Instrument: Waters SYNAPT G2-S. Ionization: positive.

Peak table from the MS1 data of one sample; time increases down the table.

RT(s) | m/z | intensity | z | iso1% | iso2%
845 | 260.888 | 3.0e2 | - | - | -
845 | 153.921 | 2.3e2 | - | - | -
845 | 129.015 | 2.2e2 | - | - | -
845 | 128.951 | 1.6e2 | - | - | -
850 | 185.928 | 5.1e2 | - | - | -
850 | 288.922 | 4.9e2 | - | - | -
850 | 216.935 | 4.1e2 | - | - | -
850 | 169.932 | 3.7e2 | - | - | -
850 | 185.894 | 2.9e2 | - | - | -
850 | 471.788 | 2.3e2 | - | - | -
850 | 252.875 | 2.2e2 | - | - | -
853 | 192.927 | 1.3e3 | - | - | -
853 | 251.907 | 6.0e2 | - | - | -
853 | 453.781 | 2.4e2 | - | - | -
853 | 202.961 | 2.0e2 | - | - | -
857 | 232.984 | 5.3e2 | - | - | -
857 | 247.883 | 3.1e2 | - | - | -
857 | 489.733 | 2.7e2 | - | - | -
857 | 425.834 | 1.9e2 | - | - | -
857 | 132.904 | 1.7e2 | - | - | -
857 | 355.803 | 1.5e2 | - | - | -
861 | 270.890 | 5.1e2 | - | - | -
861 | 173.982 | 4.2e2 | - | - | -
861 | 425.782 | 3.9e2 | - | - | -
861 | 157.898 | 2.3e2 | - | - | -
861 | 174.128 | 2.2e2 | - | - | -
861 | 119.089 | 1.8e2 | - | - | -
865 | 220.923 | 2.5e2 | - | - | -
865 | 172.989 | 2.1e2 | - | - | -
865 | 331.825 | 1.6e2 | - | - | -
869 | 152.922 | 4.8e2 | - | - | -
869 | 131.972 | 2.7e2 | - | - | -
869 | 242.891 | 2.3e2 | - | - | -
873 | 207.942 | 2.8e2 | - | - | -
873 | 318.856 | 2.0e2 | - | - | -
877 | 232.987 | 5.3e2 | - | - | -
877 | 228.891 | 3.2e2 | - | - | -
877 | 401.808 | 2.7e2 | - | - | -
877 | 539.713 | 1.2e2 | - | - | -
881 | 191.932 | 7.3e2 | - | - | -
